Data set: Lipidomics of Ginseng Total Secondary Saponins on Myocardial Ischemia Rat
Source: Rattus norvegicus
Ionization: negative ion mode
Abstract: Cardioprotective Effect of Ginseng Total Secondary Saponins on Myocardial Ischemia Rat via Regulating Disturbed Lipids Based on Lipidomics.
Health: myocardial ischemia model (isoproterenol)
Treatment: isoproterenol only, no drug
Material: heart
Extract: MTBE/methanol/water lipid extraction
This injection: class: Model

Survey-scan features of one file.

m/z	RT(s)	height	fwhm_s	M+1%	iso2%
838.538	732	2.0e4	4	-	-
773.581	733	7.7e4	4	35	-
902.591	733	1.9e4	4	-	-
830.494	733	1.8e4	7	46	-
911.565	734	1.3e5	5	49	14
953.537	734	2.2e4	4	50	-
885.548	735	3.7e6	6	50	13
762.507	735	7.0e5	8	46	11
442.774	735	1.2e5	7	62	-
776.544	735	8.2e4	6	48	8
442.780	735	3.1e4	6	44	-
894.547	736	3.9e4	7	55	-
826.558	738	3.7e6	5	46	10
413.280	738	1.1e5	6	59	-
766.539	738	1.9e4	7	42	-
861.549	739	3.7e5	9	49	13
788.523	739	1.9e5	6	46	12
747.517	740	5.4e5	7	43	11
802.558	741	2.2e6	6	45	10
852.574	741	5.0e5	8	49	13
401.280	741	9.0e4	6	44	-
836.544	741	4.6e4	7	45	-
848.543	741	4.3e4	7	51	-
870.547	741	2.9e4	8	54	-
864.574	741	1.8e4	6	44	-
426.287	741	1.7e4	7	-	-
836.580	742	2.4e4	5	41	-
810.528	743	2.6e5	8	44	14
828.574	744	1.5e6	6	47	11
414.287	744	5.5e4	6	53	-
797.532	744	3.0e4	7	49	-
896.563	744	2.5e4	6	59	-
761.581	744	1.9e4	6	49	-
806.494	744	1.6e4	6	43	-
738.506	745	7.7e5	5	42	10
764.544	745	3.5e4	6	38	-
786.528	746	1.2e5	6	50	-
790.538	746	6.4e4	6	49	10
887.566	746	4.4e4	7	57	22
764.522	747	7.5e5	5	42	10
714.507	747	4.3e5	5	38	8
773.532	747	3.0e5	5	43	9
776.522	747	1.3e5	5	49	13
832.509	747	2.0e4	5	57	-
782.494	747	1.6e4	4	-	-
840.574	748	2.8e5	5	46	12
748.529	748	5.2e4	5	53	-
790.559	748	4.0e4	5	43	-
740.522	750	4.9e5	7	42	11
812.580	750	1.5e5	6	52	13
824.544	750	4.1e4	9	63	-
878.589	751	2.6e6	5	53	13
439.295	751	8.1e4	6	64	-
946.578	751	4.3e4	6	55	16
439.301	751	2.2e4	5	48	-
774.546	751	1.6e4	4	54	-
816.575	752	1.4e5	5	46	10
838.596	752	8.2e4	5	45	14
812.544	752	4.6e4	7	48	-
788.500	752	2.1e4	5	67	-
904.606	752	1.9e4	4	46	-
913.580	753	5.0e4	6	51	14
788.580	753	4.2e4	5	51	-
800.543	753	1.8e4	5	68	-
778.535	753	1.7e4	5	-	-
752.523	754	7.6e4	5	43	11
846.546	754	4.3e4	4	40	-
862.560	754	2.5e4	4	-	-
778.558	755	1.5e6	5	39	9
775.596	755	3.8e5	5	39	10
858.525	755	1.7e4	9	69	-
750.543	755	1.6e4	6	-	-
790.538	756	1.2e6	9	48	-
793.548	756	2.4e4	10	27	-
872.563	756	1.8e4	5	41	-
804.574	757	1.6e6	5	42	10
880.607	757	1.8e5	6	53	16
402.287	757	7.0e4	5	41	-
801.612	758	2.2e4	7	52	-
922.579	758	2.2e4	10	61	-
854.589	759	5.0e6	6	48	12
427.295	759	1.8e5	7	62	-
790.519	759	4.9e4	5	58	18
427.301	759	4.4e4	6	40	-
794.570	759	1.9e4	7	-	-
792.545	760	1.4e5	9	-	-
838.559	761	6.1e4	9	47	11
582.510	762	6.0e4	7	43	-
831.573	762	4.4e4	6	-	-
863.564	762	3.7e4	7	41	-
830.589	763	4.2e6	5	46	11
415.295	763	1.4e5	5	59	-
415.300	763	3.9e4	5	-	-
898.578	764	4.4e4	5	55	-
775.548	765	5.5e4	7	37	-
830.550	765	4.7e4	5	66	23
840.611	765	3.1e4	4	-	-
716.523	767	7.6e4	8	44	8
792.576	767	2.6e4	7	43	-
766.537	767	5.8e6	5	47	10
